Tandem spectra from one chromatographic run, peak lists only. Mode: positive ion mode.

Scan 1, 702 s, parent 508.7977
m/z I
158.9739 0.380
228.2000 0.361
256.2621 1.000
265.0041 0.528
270.3036 0.324
284.2849 0.630
308.8935 0.361
310.8094 0.389
312.3231 0.426
326.3422 0.361
339.1907 0.481
371.1602 0.722
373.2308 0.435
376.0461 0.407
382.4240 0.463
417.3060 0.389
439.1393 0.555
441.2935 0.389
485.2340 0.342
506.1289 0.407
506.3259 0.352
506.5542 0.463

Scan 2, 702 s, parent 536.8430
m/z I
121.0975 0.441
130.9871 0.484
142.9370 0.570
158.9583 0.494
226.9476 0.484
254.3023 0.473
268.2987 0.914
270.3199 0.441
284.2964 0.828
284.3285 1.000
304.1871 0.537
312.9317 0.548
371.1579 0.462
437.1735 0.452
492.5478 0.473
532.3699 0.462
533.5529 0.494
533.8538 0.473
534.3412 0.591
534.8289 0.548
535.2675 0.795
535.3073 0.871

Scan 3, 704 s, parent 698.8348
m/z I
158.9611 0.192
184.1800 0.092
184.8854 0.096
226.9484 0.797
227.9553 0.128
265.7396 0.098
294.9332 0.203
311.2885 0.134
362.9253 0.446
363.9245 0.094
430.9132 1.000
430.9713 0.085
431.0704 0.105
472.9088 0.088
498.9027 0.175
566.2688 0.090
566.8934 0.387
631.4235 0.130
634.8811 0.203
669.4792 0.120
669.9753 0.100
688.0163 0.117

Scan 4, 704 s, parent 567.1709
m/z I
90.9751 0.063
142.0960 0.058
158.9614 0.342
159.9707 0.085
162.9592 0.060
226.9505 1.000
227.9518 0.059
239.1426 0.062
254.2861 0.074
269.3033 0.060
273.1174 0.056
283.3192 0.060
294.9380 0.243
298.2436 0.056
362.9267 0.315
364.9240 0.056
377.2080 0.055
430.9106 0.279
431.9239 0.062
498.9070 0.056
565.0053 0.055
565.3062 0.071

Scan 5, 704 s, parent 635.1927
m/z I
123.1356 0.086
142.9345 0.086
158.9638 0.580
159.9623 0.088
226.9514 1.000
227.9568 0.124
230.9341 0.092
296.9427 0.114
309.2325 0.096
333.9593 0.101
334.1884 0.114
362.9270 0.695
362.9729 0.112
430.9128 0.674
431.9220 0.142
432.9116 0.128
498.9042 0.348
564.3859 0.092
569.3046 0.110
598.2275 0.088
598.8825 0.092
633.4193 0.270

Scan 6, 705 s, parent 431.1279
m/z I
70.9643 0.056
75.0182 0.045
90.9804 0.064
146.1180 0.068
158.9603 0.292
158.9929 0.054
159.9664 0.057
175.1287 0.050
184.8932 0.052
226.9508 1.000
252.8806 0.050
275.1957 0.057
294.9408 0.097
320.8649 0.052
361.2949 0.045
362.9232 0.045
388.3576 0.056
428.2198 0.051
428.3598 0.049
429.2003 0.057
429.2390 0.042
429.3138 0.143

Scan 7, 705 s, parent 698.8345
m/z I
60.0118 0.117
104.9994 0.089
158.9618 0.134
185.1314 0.094
200.9495 0.094
226.9504 1.000
242.9325 0.091
294.0622 0.104
294.9370 0.193
301.2159 0.094
304.1445 0.093
362.9248 0.238
423.9156 0.100
430.9176 0.612
434.2897 0.098
439.1422 0.098
441.2437 0.206
453.5267 0.093
498.9021 0.176
566.8900 0.372
634.8854 0.248
696.5245 0.096

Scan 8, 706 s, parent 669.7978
m/z I
158.9621 0.223
159.9780 0.087
226.9498 1.000
233.1098 0.079
257.0568 0.072
272.9558 0.085
283.2633 0.134
284.2639 0.119
294.9373 0.156
309.2791 0.134
310.2768 0.107
353.0858 0.074
362.9263 0.129
411.2140 0.080
430.9132 0.226
498.8967 0.112
572.5922 0.074
634.2054 0.079
651.5904 0.075
667.4152 0.097
667.4962 0.079
667.6042 0.178

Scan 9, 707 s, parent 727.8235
m/z I
158.9631 0.085
226.9485 0.115
308.2151 0.081
318.9863 0.077
320.8644 0.121
341.1683 0.083
362.9253 0.130
420.8737 0.091
430.9200 0.079
453.8707 0.076
493.5659 0.077
516.1644 0.083
592.8086 0.113
605.3931 0.077
657.3652 0.098
685.4359 1.000
686.4426 0.477
687.4386 0.174
688.4337 0.134
703.4512 0.083
725.5837 0.089
726.1605 0.077

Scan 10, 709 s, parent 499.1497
m/z I
155.0663 0.058
156.9949 0.064
158.9625 0.349
177.9765 0.059
226.9504 1.000
239.8663 0.055
240.2270 0.058
289.0143 0.054
294.9344 0.093
296.9543 0.062
299.0862 0.059
362.9222 0.355
366.8995 0.062
408.0173 0.063
430.9095 0.094
436.9318 0.059
468.2602 0.065
496.4923 0.054
496.5719 0.200
496.8257 0.058
497.3133 0.115
497.3883 0.135

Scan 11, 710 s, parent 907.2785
m/z I
158.9624 0.162
161.9524 0.105
226.9493 1.000
294.9368 0.143
362.9256 0.301
430.9143 0.259
438.4970 0.093
498.9000 0.202
537.2492 0.162
561.2139 0.093
565.2366 0.130
625.2718 0.484
626.2802 0.173
627.2785 0.112
631.2543 0.225
632.2515 0.219
634.8820 0.114
770.8509 0.556
838.8458 0.162
903.5676 0.413
904.5688 0.303
905.5706 0.244

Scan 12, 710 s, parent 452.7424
m/z I
178.9912 0.723
187.0302 0.631
190.9790 0.554
216.9120 0.600
228.2344 1.000
252.8825 0.723
307.0426 0.538
364.1871 0.677
366.0615 0.538
385.1757 0.769
433.3416 0.554
450.3593 0.631

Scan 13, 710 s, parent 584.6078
m/z I
176.9295 0.366
209.0057 0.381
216.9237 0.426
226.9505 0.388
278.0622 0.328
282.3120 0.381
294.9370 0.343
320.8656 0.328
337.0719 0.478
378.8871 0.411
379.9242 0.791
420.8780 0.358
446.8803 0.351
447.9072 0.343
473.3503 0.403
536.5767 0.418
547.2038 0.343
548.3455 1.000
550.3411 0.612
554.3765 0.336
582.4009 0.776
582.8999 0.605

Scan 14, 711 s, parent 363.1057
m/z I
145.1745 0.037
151.1492 0.031
158.9629 0.659
160.9688 0.034
196.0635 0.036
200.9977 0.031
226.9501 1.000
227.9520 0.044
228.9517 0.032
250.8803 0.073
267.8846 0.033
292.1108 0.036
292.2094 0.044
294.9334 0.055
308.1312 0.045
347.2556 0.034
359.1316 0.042
360.3125 0.039
360.9211 0.036
361.1752 0.063
361.2256 0.037
361.2787 0.034

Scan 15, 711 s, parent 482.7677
m/z I
141.1464 0.203
158.9631 0.371
207.0741 0.181
226.2515 0.198
226.9480 0.194
240.2700 0.186
241.2704 0.207
254.2836 0.321
256.2603 0.186
258.2771 0.312
286.9679 0.224
309.7469 0.211
311.3564 0.253
345.2045 0.194
365.9738 0.274
385.2653 0.177
430.9175 0.190
440.0482 0.177
444.9788 0.215
464.5297 0.295
480.5434 0.793
481.2608 1.000

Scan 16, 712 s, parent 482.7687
m/z I
146.1158 0.223
162.0839 0.183
222.8599 0.236
226.9474 0.345
242.2541 0.183
254.2825 0.520
258.2797 0.188
263.1315 0.201
282.2850 0.205
303.9298 0.205
306.8959 0.201
355.0219 0.183
371.1654 0.183
423.8341 0.258
430.9173 0.188
441.2996 0.232
445.0920 0.201
464.5179 0.227
480.2232 0.201
480.4281 0.223
480.5474 1.000
481.2598 0.738

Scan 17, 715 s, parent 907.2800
m/z I
158.9663 0.185
226.9480 1.000
362.9246 0.183
430.9099 0.183
498.9018 0.181
503.2384 0.169
537.2386 0.200
538.2524 0.226
555.2523 0.167
556.2454 0.145
557.2371 0.157
565.2475 0.212
566.8826 0.187
581.2120 0.226
581.2859 0.155
625.2731 0.179
631.2522 0.428
634.8746 0.238
703.8802 0.134
838.8364 0.175
903.5600 0.546
904.5681 0.532

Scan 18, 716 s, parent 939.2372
m/z I
158.9579 0.104
226.9502 1.000
257.1079 0.075
265.9599 0.072
277.1720 0.080
282.2514 0.080
294.9399 0.086
342.1315 0.073
362.9262 0.311
430.9111 0.139
431.9048 0.078
479.1073 0.067
498.9017 0.142
566.8871 0.102
611.2225 0.086
634.8755 0.116
672.8961 0.075
770.8520 0.091
773.9278 0.070
838.8246 0.069
906.8394 0.069
937.4277 0.108

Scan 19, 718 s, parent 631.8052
m/z I
122.0976 0.097
158.9626 0.273
209.1230 0.102
223.0793 0.087
226.9498 0.710
271.8948 0.099
283.1309 0.104
294.9375 0.135
323.6650 0.089
337.2354 0.083
362.9244 1.000
384.9364 0.116
430.9096 0.841
498.8969 0.206
508.3857 0.091
530.5312 0.080
561.3915 0.081
562.1979 0.110
564.4932 0.083
566.8898 0.112
597.3406 0.087
614.3663 0.131

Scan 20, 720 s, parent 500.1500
m/z I
131.9585 0.060
158.9625 0.373
159.9657 0.062
184.8876 0.056
226.9499 1.000
227.9542 0.073
229.0805 0.069
252.8690 0.062
261.1110 0.056
294.9391 0.071
326.2330 0.065
333.1334 0.051
362.9260 0.215
430.9062 0.074
437.3172 0.060
438.2248 0.053
438.2956 0.051
489.2242 0.056
494.5595 0.051
497.3822 0.055
498.2346 0.056
498.3027 0.057

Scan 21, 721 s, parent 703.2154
m/z I
86.9775 0.067
158.9607 0.441
209.0454 0.066
226.9489 0.883
305.1203 0.066
329.1544 0.066
362.9242 0.474
363.9129 0.066
378.3209 0.108
379.9093 0.069
400.4355 0.067
402.4049 0.100
430.9135 1.000
431.9108 0.075
498.9004 0.123
499.9040 0.127
566.8943 0.220
652.4792 0.078
669.4501 0.086
700.4369 0.072
700.6661 0.110
701.3961 0.183

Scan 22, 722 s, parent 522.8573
m/z I
128.1510 0.551
158.9609 0.592
181.9048 0.490
268.2974 0.683
271.0653 0.459
271.3131 0.990
284.2905 0.530
320.8569 1.000
322.3740 0.561
388.8496 0.724
446.1916 0.500
446.2588 0.490
454.8960 0.500
455.3204 0.520
477.0444 0.592
508.1344 0.541
519.5499 0.530
519.8448 0.551
520.4760 0.622
520.5842 0.694
521.2612 0.490
521.3172 0.734

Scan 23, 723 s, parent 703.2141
m/z I
108.0820 0.072
156.1181 0.079
158.9628 0.229
226.9490 0.881
237.9035 0.074
287.2336 0.065
294.9347 0.153
338.1238 0.083
349.2822 0.072
362.9261 0.433
378.2240 0.070
379.2579 0.065
430.9120 1.000
431.9092 0.140
498.8995 0.303
500.9120 0.070
566.8868 0.234
634.8683 0.137
663.4385 0.091
699.0016 0.067
700.4977 0.137
700.9713 0.070

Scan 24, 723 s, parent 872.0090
m/z I
109.0980 0.146
146.1227 0.146
200.9464 0.143
226.9484 0.908
362.9268 0.192
430.9122 0.363
433.4351 0.135
498.8952 0.202
533.2552 0.353
534.2567 0.299
535.2592 0.120
566.8849 0.327
592.2684 0.552
593.1608 0.123
593.2776 1.000
594.2820 0.504
599.5358 0.128
600.8617 0.143
605.8910 0.123
634.8796 0.169
670.9352 0.123
867.5072 0.148

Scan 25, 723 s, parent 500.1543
m/z I
149.0742 0.052
158.9614 0.164
161.0189 0.039
162.9384 0.043
162.9993 0.036
175.0101 0.033
182.8937 0.040
198.2534 0.039
226.9488 1.000
227.9519 0.038
228.9549 0.059
232.9820 0.033
252.8754 0.081
289.0913 0.035
294.9330 0.105
322.9959 0.034
362.9245 0.237
363.0099 0.051
364.1101 0.034
430.9048 0.061
436.9846 0.039
458.9621 0.037

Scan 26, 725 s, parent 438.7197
m/z I
143.0624 0.610
158.9600 0.563
172.1655 0.781
186.2155 0.625
214.2511 0.781
226.9471 0.563
241.8632 0.766
243.9435 0.469
301.1704 0.657
360.2057 0.547
371.1658 1.000
377.2296 0.750
396.0511 0.594
399.2704 0.625
436.4850 0.547

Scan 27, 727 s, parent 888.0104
m/z I
226.9491 0.571
227.9523 0.181
424.2503 0.160
430.9158 0.163
531.2379 0.557
532.2444 0.140
539.2410 0.133
549.2446 0.369
551.2534 0.158
560.2381 0.158
566.8992 0.183
591.2577 0.718
592.2603 0.291
593.2550 0.147
608.2579 0.280
609.2664 1.000
610.2739 0.447
693.6456 0.140
869.5538 0.234
870.5780 0.186
885.5532 0.163
885.6502 0.149

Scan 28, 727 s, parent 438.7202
m/z I
158.9624 0.347
216.9168 0.264
226.9495 0.431
242.2871 0.250
253.8724 0.229
270.3086 0.299
300.9630 0.285
300.9941 0.243
301.2047 0.292
315.1514 0.320
371.1596 1.000
372.1614 0.305
396.4192 0.264
406.7061 0.278
436.2852 0.257
436.4736 0.271

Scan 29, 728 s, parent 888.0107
m/z I
158.9637 0.246
226.9486 0.702
362.9314 0.157
430.9152 0.230
448.2150 0.154
503.2459 0.206
531.2383 0.264
532.2403 0.210
539.2413 0.273
548.2394 0.204
549.2501 0.333
550.2551 0.172
559.2276 0.253
560.2361 0.210
566.8893 0.228
591.2581 1.000
592.2587 0.358
608.2620 0.237
609.2674 0.812
610.2722 0.539
869.5557 0.380
870.5570 0.199

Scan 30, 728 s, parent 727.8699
m/z I
150.1254 0.118
158.9638 0.114
174.9362 0.098
184.8793 0.132
226.9541 0.171
231.0965 0.137
243.9410 0.105
256.9606 0.105
270.9723 0.102
291.2330 0.102
293.1513 0.116
336.9391 0.109
352.8907 0.102
362.9258 0.105
430.9223 0.198
606.4145 0.107
641.4604 0.114
681.4665 0.162
685.4331 1.000
686.4361 0.469
687.4426 0.171
725.3914 0.102

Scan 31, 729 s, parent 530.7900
m/z I
92.9631 0.184
120.0024 0.156
123.9335 0.137
158.9600 0.124
222.2240 0.130
226.9492 1.000
229.2310 0.146
256.2625 0.143
256.9606 0.114
278.8613 0.117
284.8675 0.162
294.9358 0.146
327.8700 0.133
329.2406 0.117
332.2695 0.121
352.7973 0.124
395.0065 0.156
461.4245 0.156
487.3421 0.149
490.4173 0.114
511.4988 0.124
528.5470 0.181

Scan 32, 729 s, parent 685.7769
m/z I
107.9681 0.437
122.0908 0.357
153.0996 0.509
158.9652 0.357
217.1104 0.402
226.9496 1.000
243.1709 0.384
329.1286 0.482
345.1256 0.491
385.0921 0.357
388.8458 0.357
408.3372 0.500
448.3119 0.393
464.8887 0.402
484.9555 0.589
494.5651 0.446
551.4547 0.411
648.3287 0.411
651.3961 0.384
682.3219 0.384
683.4265 0.955
683.6678 0.393

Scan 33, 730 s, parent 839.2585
m/z I
118.1201 0.072
152.9963 0.076
158.9613 0.101
216.9246 0.073
226.9485 1.000
227.9562 0.202
265.9593 0.073
276.9640 0.075
294.9370 0.091
362.9230 0.382
363.9279 0.079
430.9133 0.454
498.9047 0.232
566.8859 0.462
567.8957 0.095
634.8693 0.283
702.8617 0.440
703.8674 0.090
704.8733 0.114
770.8469 0.197
771.8377 0.079
836.3209 0.152

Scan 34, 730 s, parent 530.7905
m/z I
124.0909 0.083
158.9629 0.270
226.9493 1.000
243.9007 0.077
268.3073 0.087
294.9322 0.077
325.0515 0.075
329.2370 0.075
331.2635 0.077
331.7583 0.075
380.9256 0.131
393.2172 0.075
405.9365 0.093
430.9086 0.125
448.5058 0.105
462.9089 0.077
463.2686 0.111
475.2639 0.095
491.3873 0.077
527.3842 0.089
528.5493 0.214
529.2089 0.149

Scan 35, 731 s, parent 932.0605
m/z I
191.1821 0.239
226.9500 1.000
362.9268 0.385
430.9119 0.310
503.2490 0.282
504.2697 0.394
547.2291 0.225
548.2307 0.249
565.2419 0.460
593.2729 0.455
594.2782 0.258
607.2552 0.559
608.2507 0.300
653.2954 0.418
654.2982 0.460
655.3090 0.385
668.5512 0.249
771.8474 0.235
799.9709 0.310
867.5129 0.338
885.5375 0.380
886.5936 0.221

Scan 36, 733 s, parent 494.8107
m/z I
158.9633 0.141
197.1487 0.043
226.9494 1.000
242.2489 0.064
249.1498 0.044
256.1327 0.043
256.2669 0.047
294.9413 0.167
353.0937 0.048
362.9252 0.207
420.3185 0.044
425.1316 0.044
430.9068 0.312
463.2313 0.048
463.4112 0.047
471.8013 0.047
478.5067 0.050
491.4460 0.064
492.0814 0.064
492.5378 0.068
492.6665 0.048
493.2263 0.049

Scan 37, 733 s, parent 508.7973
m/z I
158.9605 0.407
226.9492 1.000
254.1368 0.555
256.2610 0.463
256.3047 0.379
257.2751 0.426
270.3142 0.389
284.2983 0.444
287.1431 0.398
303.8881 0.389
303.9748 0.379
371.1556 0.648
430.2525 0.500
439.1526 0.796
441.1505 0.426
442.9913 0.481
474.2983 0.417
476.3589 0.417
492.4855 0.426
505.5462 0.629
507.1301 0.454
507.1849 0.537

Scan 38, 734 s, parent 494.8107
m/z I
158.9611 0.249
185.1314 0.058
188.8262 0.060
226.9500 1.000
242.2539 0.063
242.2854 0.101
254.2857 0.121
270.2832 0.073
270.3150 0.070
271.2852 0.114
362.9219 0.285
371.1607 0.061
381.0351 0.063
381.3032 0.098
392.2594 0.070
430.9175 0.085
463.2952 0.063
491.5337 0.063
492.6749 0.118
492.9863 0.060
493.2537 0.088
493.2856 0.074

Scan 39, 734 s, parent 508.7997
m/z I
133.0443 0.400
158.9629 0.409
226.9486 0.682
228.2294 0.663
256.2625 1.000
270.3199 0.400
284.2962 0.609
284.9622 0.409
285.3150 0.327
285.3385 0.482
312.3238 0.364
373.1875 0.355
439.1507 0.345
439.9972 0.245
441.3007 0.373
491.5383 0.345
499.3419 0.355
505.5100 0.364
505.5398 0.382
506.5064 0.327
506.7276 0.327

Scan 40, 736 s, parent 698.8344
m/z I
158.9636 0.358
218.9262 0.079
226.9493 1.000
263.1276 0.079
291.1177 0.081
294.9331 0.086
312.3100 0.094
362.9244 0.354
406.0929 0.083
430.9123 0.482
431.9124 0.092
498.8976 0.323
499.9058 0.084
566.8873 0.541
591.3865 0.133
625.5303 0.086
630.4717 0.086
661.3674 0.098
664.4309 0.099
678.4288 0.083
696.5054 0.081
697.0201 0.084

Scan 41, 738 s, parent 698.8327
m/z I
158.9625 0.131
226.9490 1.000
227.9468 0.079
255.0883 0.070
260.2015 0.062
283.7165 0.057
294.9364 0.085
304.2304 0.061
329.2381 0.062
357.1268 0.059
362.9260 0.241
430.9082 0.499
431.9105 0.060
483.5496 0.060
498.8985 0.223
561.1122 0.057
563.2116 0.057
566.8838 0.230
567.8891 0.059
634.8863 0.092
696.3733 0.061
696.4659 0.060

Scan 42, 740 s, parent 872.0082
m/z I
226.9512 0.089
294.9392 0.031
362.9242 0.050
430.9163 0.113
459.2193 0.022
460.2198 0.029
498.9000 0.053
520.2338 0.034
532.2360 0.023
533.2543 0.334
534.2603 0.163
535.2619 0.040
561.2531 0.029
566.8869 0.056
592.2689 0.518
593.2764 1.000
594.2781 0.295
595.2792 0.084
634.8716 0.024
702.8643 0.022
839.8986 0.022
869.8350 0.022

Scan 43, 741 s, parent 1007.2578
m/z I
98.8594 0.095
158.9633 0.127
188.1437 0.075
216.9238 0.106
226.9507 1.000
347.0187 0.070
352.9709 0.079
362.9244 0.196
460.9907 0.099
469.9282 0.079
499.8945 0.111
546.2875 0.082
559.2504 0.084
610.9729 0.079
634.8904 0.077
702.8633 0.094
705.8710 0.092
735.8501 0.094
770.8558 0.102
838.8364 0.126
858.8783 0.090
974.6181 0.082

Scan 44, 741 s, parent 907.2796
m/z I
165.7912 0.143
226.9498 1.000
283.2596 0.136
362.9259 0.601
363.9197 0.120
430.9139 0.526
498.8998 0.208
538.2604 0.147
625.2681 0.225
626.2705 0.134
631.2510 0.519
632.2553 0.188
634.8766 0.254
685.4475 0.118
702.8751 0.170
703.8668 0.116
770.8516 0.469
838.8372 0.200
886.5386 0.107
903.5716 0.504
904.5757 0.437
905.5662 0.252

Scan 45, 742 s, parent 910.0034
m/z I
226.9514 1.000
227.9569 0.099
362.9276 0.283
430.9100 0.150
498.9042 0.202
537.2280 0.194
538.2406 0.227
555.2388 0.262
566.8802 0.140
581.2112 0.288
582.2448 0.117
596.7993 0.106
609.2490 0.131
613.2386 0.195
631.2570 0.375
632.2584 0.236
634.8802 0.267
702.8678 0.363
770.8482 0.119
771.8605 0.119
907.5599 0.096
908.1774 0.103

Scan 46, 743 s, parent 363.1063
m/z I
45.9822 0.029
59.0477 0.029
90.9747 0.031
123.9161 0.044
124.9659 0.026
158.9621 0.605
159.9704 0.028
197.9679 0.033
226.9499 1.000
227.9547 0.033
233.1128 0.032
252.8742 0.031
261.0278 0.027
290.8806 0.034
292.9271 0.029
320.8613 0.033
343.2511 0.025
360.2140 0.041
361.1486 0.062
361.2331 0.080

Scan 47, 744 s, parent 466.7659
m/z I
111.0789 0.225
131.0729 0.257
216.9372 0.187
226.9471 1.000
227.9504 0.203
235.8818 0.219
242.9163 0.219
275.1619 0.209
296.3210 0.241
357.1267 0.246
367.2178 0.241
371.0633 0.251
375.8432 0.219
389.2142 0.203
420.3739 0.203
422.4652 0.187
429.3639 0.235
430.7833 0.294
463.7734 0.203
464.2636 0.198
464.5263 0.214
465.2378 0.412

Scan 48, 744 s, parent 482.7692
m/z I
158.9598 0.210
171.0003 0.176
230.2441 0.200
254.2839 0.332
256.2527 0.185
257.2666 0.195
278.9241 0.205
282.3052 0.244
282.9528 0.210
283.3144 0.176
284.2932 0.268
316.8526 0.200
329.3702 0.190
353.0922 0.195
361.1009 0.298
441.2979 0.185
442.2946 0.185
480.2778 0.215
480.3643 0.180
480.5426 1.000
481.2108 0.195
481.2600 0.624

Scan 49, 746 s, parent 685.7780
m/z I
683.4367 1.000

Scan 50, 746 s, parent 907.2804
m/z I
158.9605 0.084
226.9483 1.000
245.0960 0.078
294.9351 0.088
362.9227 0.197
430.9098 0.148
469.2274 0.077
498.8933 0.069
511.2437 0.090
537.2213 0.142
538.2488 0.103
539.2634 0.082
555.2289 0.139
565.2487 0.083
566.8922 0.184
613.2395 0.084
631.2516 0.205
632.2549 0.089
634.8784 0.135
702.8657 0.107
903.5632 0.097
904.5592 0.225

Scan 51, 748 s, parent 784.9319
m/z I
84.8914 0.067
90.9787 0.051
107.9683 0.072
118.1187 0.062
122.0949 1.000
123.0916 0.244
124.0871 0.198
126.1207 0.048
226.9482 0.221
243.9540 0.062
294.9405 0.067
430.9143 0.082
551.3200 0.065
555.5140 0.054
567.8927 0.053
618.9941 0.073
649.4484 0.048
684.4598 0.055
685.4317 0.158
686.4429 0.099
687.4433 0.054
763.6049 0.048

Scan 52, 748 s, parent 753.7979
m/z I
146.1265 0.134
158.9657 0.068
226.9500 0.155
227.9498 0.068
343.1329 0.068
372.3536 0.076
501.4735 0.076
515.8965 0.062
566.8737 0.065
574.0402 0.085
619.4991 0.062
685.4316 1.000
686.4346 0.564
687.4459 0.257
694.3474 0.073
702.8571 0.071
709.3858 0.178
710.3821 0.156
711.3877 0.082
712.3863 0.117
731.8159 0.060
750.3405 0.063

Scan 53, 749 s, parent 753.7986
m/z I
94.0600 0.056
144.0044 0.051
158.9620 0.080
226.9501 0.183
227.9590 0.051
228.9556 0.057
230.9277 0.051
236.1485 0.056
242.9264 0.056
362.9298 0.092
511.7925 0.051
583.1775 0.051
615.3516 0.056
619.5195 0.055
685.4366 1.000
686.4351 0.487
687.4432 0.116
703.4239 0.050
709.3812 0.183
710.3832 0.106
711.3786 0.110
750.4992 0.052

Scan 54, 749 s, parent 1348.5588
m/z I
158.9621 0.087
225.9506 0.054
226.9443 0.149
363.9283 0.055
430.9164 0.099
447.1804 0.053
498.8957 0.067
566.8931 0.101
682.7280 0.050
685.4354 1.000
686.4373 0.442
687.4354 0.241
688.4395 0.061
689.1326 0.058
704.4771 0.058
840.8656 0.053
956.7219 0.056
974.9265 0.059
1119.0117 0.052
1227.0868 0.055
1259.4432 0.058
1341.1267 0.050

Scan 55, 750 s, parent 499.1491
m/z I
129.0719 0.021
158.9619 0.172
212.9533 0.021
226.9501 1.000
227.9516 0.126
228.9606 0.033
294.9345 0.083
295.9505 0.024
308.9279 0.021
320.8671 0.040
362.9253 0.352
363.9281 0.031
418.7534 0.028
422.0131 0.021
430.9151 0.078
445.2934 0.021
495.5660 0.025
495.5969 0.023
496.3239 0.040
496.5695 0.046
497.3392 0.026
497.5562 0.034

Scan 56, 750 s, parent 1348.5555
m/z I
218.9149 0.034
226.9496 0.137
498.8918 0.061
566.8961 0.040
567.8746 0.041
624.9548 0.036
685.4357 1.000
686.2018 0.037
686.4383 0.423
687.3041 0.035
687.4407 0.072
687.7078 0.045
688.4387 0.049
689.4495 0.056
689.5614 0.034
815.2899 0.033
936.7945 0.036
1029.7335 0.033
1208.8594 0.039
1210.7073 0.037
1311.7642 0.033
1334.1851 0.044

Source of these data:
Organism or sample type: Cyanobacteria
MS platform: maXis
Preparation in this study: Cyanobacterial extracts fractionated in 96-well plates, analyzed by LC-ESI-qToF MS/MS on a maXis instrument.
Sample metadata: method: LC-ESI-qToF MS/MS, maXis
Study: Cyanobacteria
Repository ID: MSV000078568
